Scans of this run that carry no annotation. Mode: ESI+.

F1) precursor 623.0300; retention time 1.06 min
351.9620: 217
415.9694: 248
455.9854: 438
475.9870: 217
477.9925: 418
540.0066: 968
558.0112: 265
623.0342: 999

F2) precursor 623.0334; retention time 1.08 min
393.9738: 360
415.9727: 339
477.9905: 430
540.0095: 811
541.0098: 213
558.0181: 391
623.0287: 999

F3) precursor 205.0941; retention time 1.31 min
118.0625: 264
130.0602: 61
132.0759: 80
142.0661: 55
143.0705: 86
144.0782: 280
145.0793: 62
146.0572: 999
147.0608: 137
170.0576: 115
188.0697: 458

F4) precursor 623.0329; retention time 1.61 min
393.9719: 418
477.9890: 288
540.0050: 999
541.0134: 343
558.0256: 442
623.0352: 960

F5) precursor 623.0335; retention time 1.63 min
393.9706: 333
455.9867: 182
477.9858: 320
540.0029: 797
541.0118: 207
558.0223: 232
623.0326: 999

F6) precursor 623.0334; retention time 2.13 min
373.9572: 295
415.9691: 390
475.9913: 633
477.9885: 385
540.0072: 999
558.0142: 457

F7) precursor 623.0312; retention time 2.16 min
415.9827: 239
475.9980: 455
477.9845: 447
540.0068: 999
558.0159: 388
623.0342: 835

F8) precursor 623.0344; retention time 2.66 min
291.9453: 341
351.9652: 276
393.9803: 295
455.9780: 465
477.9935: 295
540.0081: 759
623.0308: 999

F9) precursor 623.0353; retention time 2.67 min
413.9764: 524
455.9878: 310
476.0025: 371
477.9900: 415
540.0090: 999
558.0323: 284
623.0291: 920

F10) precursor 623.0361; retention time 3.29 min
393.9683: 242
415.9789: 196
477.9898: 208
540.0069: 999
623.0354: 812

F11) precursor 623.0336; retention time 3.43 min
393.9633: 258
477.9900: 320
540.0081: 999
623.0302: 667

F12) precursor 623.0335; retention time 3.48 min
413.9811: 277
455.9890: 257
477.9931: 296
540.0067: 999
623.0347: 817

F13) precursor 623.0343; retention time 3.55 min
477.9897: 390
540.0059: 546
540.9890: 227
623.0331: 999

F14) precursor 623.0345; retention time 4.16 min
352.9407: 280
393.9687: 299
475.9952: 362
477.9940: 352
540.0106: 999
558.0155: 584
623.0385: 888

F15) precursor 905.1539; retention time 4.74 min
86.0923: 305
130.0466: 246
147.0736: 470
159.0896: 209
169.1325: 172
201.0870: 304
217.0809: 192
234.1080: 999
238.1172: 195
256.1290: 223
298.1571: 162
315.1811: 190
369.2168: 205
430.2280: 355
683.3870: 207
701.3453: 348
829.4402: 201
903.4453: 179

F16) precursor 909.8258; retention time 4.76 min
86.0929: 353
129.0989: 201
130.0473: 214
147.0744: 565
159.0890: 357
169.0947: 326
173.0905: 217
201.0882: 265
217.0820: 276
234.1082: 999
235.1093: 205
238.1182: 233
256.1284: 273
315.1832: 198
369.2130: 264
430.2307: 458
555.2928: 230
715.3618: 208

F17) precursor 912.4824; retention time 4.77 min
86.0922: 257
130.0454: 315
147.0735: 581
169.0946: 174
201.0849: 198
217.0782: 218
234.1077: 999
238.1181: 215
256.1291: 231
341.2203: 168
351.2054: 222
357.1428: 184
369.2126: 233
430.2333: 369
494.7665: 173
558.3058: 204
715.3611: 274
903.4427: 267

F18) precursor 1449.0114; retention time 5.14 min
341.1810: 38
361.2246: 36
438.2368: 132
439.2451: 46
517.2802: 46
535.2903: 269
536.2886: 92
614.3303: 181
615.3205: 39
632.3328: 273
633.3464: 68
729.3927: 999
730.3925: 474
731.3904: 55
732.3970: 54
733.3943: 38
876.4517: 91
877.4650: 73

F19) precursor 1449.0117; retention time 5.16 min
264.1727: 30
341.1832: 30
438.2383: 182
439.2367: 51
517.2783: 63
535.2894: 230
536.2939: 45
614.3304: 145
615.3376: 30
632.3419: 221
633.3423: 100
729.3936: 999
730.3939: 323
731.3970: 82
732.3981: 42
876.4543: 130
877.4612: 54

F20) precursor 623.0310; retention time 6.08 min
227.0626: 248
253.1059: 302
323.1497: 361
413.9693: 273
477.9908: 516
540.0135: 789
541.0156: 248
623.0366: 999

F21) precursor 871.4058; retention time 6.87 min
119.0808: 60
123.0397: 103
137.0545: 122
193.0848: 52
255.1203: 60
437.1949: 999
438.1964: 476
439.2027: 64
453.1695: 224
454.1675: 194
455.1414: 69
455.1712: 51
455.2305: 99
457.2353: 78

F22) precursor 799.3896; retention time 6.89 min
123.0369: 109
137.0542: 120
169.0824: 57
267.1183: 48
383.1703: 67
385.1815: 56
387.2016: 67
437.1961: 999
438.1977: 358
439.2152: 45

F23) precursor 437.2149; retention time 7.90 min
97.0648: 48
123.0386: 77
249.1058: 48
251.1219: 56
266.2845: 999
267.2880: 310
284.2940: 174
285.2981: 47
364.2711: 66

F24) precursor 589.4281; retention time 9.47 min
95.0427: 63
97.0630: 102
109.0939: 55
123.0390: 134
181.0815: 89
197.0790: 72
211.0877: 63
223.0940: 69
251.1272: 79
253.1337: 53
295.1507: 75
326.1669: 52
587.3873: 83
587.4379: 51
589.4304: 999

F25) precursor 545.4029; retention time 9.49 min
137.0551: 106
279.1197: 62
279.1648: 52
295.1487: 49
545.4034: 999

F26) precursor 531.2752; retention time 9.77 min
97.0580: 58
111.0403: 56
119.0822: 999
120.0852: 71
123.0385: 146
123.0784: 73
133.0660: 90
137.0506: 71
193.0850: 87
195.0971: 84
223.0912: 71
237.1123: 58
263.1277: 70
267.1248: 69
268.1257: 52
277.1394: 58
307.1554: 79
529.3870: 71

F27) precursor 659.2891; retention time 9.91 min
123.0431: 61
165.0512: 33
169.0464: 33
179.0681: 33
183.0557: 33
197.0777: 35
237.1054: 39
239.0917: 35
239.1239: 45
255.1211: 53
313.1630: 43
329.1574: 46
341.1563: 36
343.1726: 32
355.1744: 32
391.1622: 43
582.2495: 59
659.2876: 999

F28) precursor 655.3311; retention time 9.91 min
123.0395: 87
137.0528: 82
195.0979: 104
197.0746: 51
209.0786: 75
223.0943: 60
251.1209: 55
295.1158: 64
313.1676: 51
337.0274: 129
393.0862: 240
394.0872: 62
525.1794: 250
526.1845: 111
581.2432: 999
582.2482: 281
637.3055: 283
638.3198: 55

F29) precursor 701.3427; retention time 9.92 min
184.0729: 186
659.2888: 999
660.2876: 329
661.2938: 65

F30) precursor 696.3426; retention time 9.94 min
99.0387: 69
123.0380: 228
137.0547: 89
181.0823: 114
193.0811: 88
209.0754: 75
237.1074: 120
337.0205: 142
339.1728: 65
383.1625: 65
393.0875: 276
525.1815: 340
581.2416: 815
582.2444: 185
637.3079: 383
638.3058: 89
659.2899: 999
660.2892: 295

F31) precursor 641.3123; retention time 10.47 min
121.0597: 278
123.0385: 999
123.1128: 206
137.0530: 385
181.0813: 563
183.0639: 240
193.0824: 302
195.0974: 224
197.0775: 257
209.0754: 502
221.1145: 228
223.0948: 269
237.1100: 305
255.1202: 234
279.1198: 216
323.1508: 306
329.1617: 203
353.1580: 251

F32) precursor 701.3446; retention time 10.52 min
123.0403: 154
137.0521: 93
181.0801: 84
184.0716: 999
193.0840: 87
196.0671: 56
209.0766: 65
223.0904: 87
237.1124: 59
255.1217: 101
265.1065: 62
269.1266: 55
307.1518: 60
329.1367: 55
341.1596: 95
353.1693: 80
381.1926: 76
393.2563: 52

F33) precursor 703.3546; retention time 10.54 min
121.0594: 73
123.0378: 230
137.0552: 157
179.0650: 62
181.0833: 58
184.0719: 999
193.0804: 62
211.0901: 70
223.0929: 85
237.1068: 52
251.1253: 71
255.1179: 65
256.1214: 62
305.1761: 65
311.1518: 53
341.1573: 83
343.1805: 74
399.2046: 53

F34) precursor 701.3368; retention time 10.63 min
121.0594: 75
123.0417: 183
137.0551: 138
181.0819: 114
184.0721: 999
193.0786: 71
197.0767: 78
209.0796: 113
211.0944: 74
223.0940: 122
253.1024: 90
255.1175: 93
279.1220: 95
329.1613: 84
341.1604: 94
385.1903: 74
445.3686: 112
446.3725: 81

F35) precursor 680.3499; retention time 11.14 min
215.1420: 30
223.0513: 73
271.2053: 57
279.1146: 104
335.1801: 43
453.1227: 91
509.1855: 240
510.1907: 62
565.2465: 74
566.2553: 37
621.3110: 54
643.2928: 999
644.2961: 194

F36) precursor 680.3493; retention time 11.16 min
123.0389: 38
137.0530: 37
193.0831: 38
209.0784: 43
215.1457: 33
223.0528: 80
237.1075: 37
271.2061: 68
279.1167: 76
335.1792: 47
453.1236: 107
509.1860: 242
510.1901: 58
565.2519: 69
621.3105: 79
643.2924: 999
644.2961: 206

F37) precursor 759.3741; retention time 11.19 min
123.0382: 168
137.0545: 138
146.9802: 56
179.0677: 56
179.1044: 85
181.0832: 155
183.0600: 85
184.0733: 999
195.0985: 117
211.0946: 63
255.1196: 82
267.1180: 69
281.1357: 68
309.1663: 55
325.1671: 54
365.1917: 77
397.1832: 87
757.5206: 82

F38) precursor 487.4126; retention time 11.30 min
121.0586: 42
123.0385: 173
123.0801: 39
125.0173: 35
125.0890: 44
137.0555: 46
138.0620: 45
163.0703: 40
181.0817: 59
183.0626: 32
193.0826: 42
197.0779: 35
209.0776: 48
251.1264: 34
297.1299: 36
375.3246: 32
485.3970: 124
487.4132: 999

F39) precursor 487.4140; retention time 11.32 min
123.0390: 67
137.0531: 42
181.0828: 60
183.0633: 31
197.0803: 31
209.0780: 30
223.0921: 67
237.1108: 33
255.1244: 47
263.1605: 31
471.3447: 30
485.3990: 110
487.4134: 999

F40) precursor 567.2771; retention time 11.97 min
123.0383: 271
137.0538: 135
181.0801: 130
193.0817: 116
195.0989: 126
209.0780: 118
237.1088: 127
267.1193: 139
279.1205: 134
281.2932: 94
282.2777: 874
283.2861: 133
309.1668: 78
309.3303: 109
310.3124: 999
311.3089: 117
325.1624: 107
327.3372: 244

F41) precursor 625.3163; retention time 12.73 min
121.0595: 287
123.0384: 999
137.0545: 393
179.0645: 160
181.0820: 393
183.0621: 164
193.0824: 289
195.0973: 230
197.0787: 204
209.0766: 350
211.0931: 149
223.0933: 210
237.1092: 227
255.1187: 183
279.1224: 166
295.1518: 175
323.1470: 151
325.1634: 179

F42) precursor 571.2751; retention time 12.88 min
121.0611: 234
123.0388: 999
137.0554: 264
181.0815: 328
195.1007: 253
197.0808: 222
223.0930: 177
237.1110: 225
251.1275: 314
253.1030: 226
255.1208: 281
267.1183: 269
269.1376: 180
295.1491: 192
311.1422: 258
325.1621: 269
329.1584: 532
569.4899: 180

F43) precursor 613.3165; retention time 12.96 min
121.0590: 153
123.0391: 999
137.0548: 336
181.0829: 229
183.0623: 131
195.0987: 185
197.0773: 181
209.0807: 142
223.0936: 241
237.1083: 317
253.1032: 135
255.1174: 178
295.1515: 204
309.1278: 141
311.1424: 121
313.1648: 229
325.1663: 233
329.1539: 245

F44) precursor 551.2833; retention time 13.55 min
123.0388: 999
137.0549: 241
179.1021: 277
181.0823: 564
193.0848: 273
195.0983: 249
235.1315: 371
237.1088: 387
249.1091: 233
251.0959: 211
251.1270: 335
253.1043: 255
267.1208: 335
279.1208: 303
293.1386: 285
309.1314: 305
309.1620: 195
423.2440: 221

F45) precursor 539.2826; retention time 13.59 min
123.0385: 128
137.0532: 59
179.1025: 35
181.0832: 91
193.0824: 32
205.0812: 34
209.0779: 67
223.0923: 33
235.1297: 54
237.1067: 46
279.1233: 31
281.2940: 115
282.2790: 999
283.2845: 190
284.2867: 39
295.1483: 44
299.3063: 138
300.3073: 43

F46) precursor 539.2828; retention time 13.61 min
123.0386: 258
137.0545: 119
177.0836: 77
179.1050: 67
181.0822: 157
193.0824: 96
195.0945: 99
209.0776: 75
221.1115: 60
253.0977: 68
267.1194: 73
279.1190: 60
281.2921: 118
282.2784: 999
283.2839: 191
293.1360: 66
295.1494: 80
299.3046: 114

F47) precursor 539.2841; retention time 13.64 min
123.0397: 514
137.0565: 158
179.0651: 119
181.0808: 265
197.0780: 95
209.0750: 100
221.1179: 136
223.0959: 151
237.1067: 117
239.1318: 93
251.1257: 122
267.1182: 91
282.2791: 999
283.2821: 210
295.1144: 130
295.1494: 157
299.3079: 130
537.2636: 101

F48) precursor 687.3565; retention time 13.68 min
123.0376: 139
137.0544: 123
179.1009: 58
181.0851: 96
183.0616: 67
193.0814: 76
195.0956: 111
209.0795: 94
237.1082: 65
251.1254: 64
255.1198: 162
309.1280: 60
329.1571: 156
341.1574: 102
369.1839: 69
385.1832: 71
685.4348: 999
685.5798: 69

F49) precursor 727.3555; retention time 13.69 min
123.0379: 178
181.0800: 70
193.0828: 113
195.0973: 97
209.0757: 54
237.1074: 90
253.1388: 69
255.1185: 116
293.1351: 56
309.1659: 69
329.1613: 57
369.1867: 103
381.1794: 69
383.1703: 70
385.1830: 59
685.4367: 999
686.4384: 412
687.4485: 96

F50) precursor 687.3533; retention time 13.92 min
123.0386: 565
137.0552: 291
181.0792: 110
183.0612: 246
195.1000: 150
197.0764: 176
209.0779: 127
237.1057: 159
255.1197: 240
295.1544: 110
311.1469: 122
313.1611: 135
323.1491: 142
329.1630: 323
341.1607: 111
367.1795: 125
381.1988: 112
685.4377: 999

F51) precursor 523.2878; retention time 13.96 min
121.0600: 265
123.0383: 999
137.0538: 248
163.0707: 190
179.0661: 244
181.0823: 386
193.0813: 459
195.0957: 235
205.0822: 289
207.0996: 276
209.0783: 408
221.1136: 325
223.0925: 364
235.1317: 210
237.1097: 283
277.1408: 258
279.1199: 252
295.1497: 296

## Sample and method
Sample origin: Homo sapiens
MS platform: maXis
Preparation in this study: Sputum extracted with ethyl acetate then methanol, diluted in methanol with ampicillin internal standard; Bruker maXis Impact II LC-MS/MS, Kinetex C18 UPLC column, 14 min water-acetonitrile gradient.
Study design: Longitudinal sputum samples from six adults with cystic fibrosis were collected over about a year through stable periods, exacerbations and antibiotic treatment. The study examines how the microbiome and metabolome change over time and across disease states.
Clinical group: cystic fibrosis
Method: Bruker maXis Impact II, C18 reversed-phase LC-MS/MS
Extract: ethyl acetate and methanol
Material: sputum
Dataset: Longitudinal CF Sputum Samples
Keywords: Cystic Fibrosis
MassIVE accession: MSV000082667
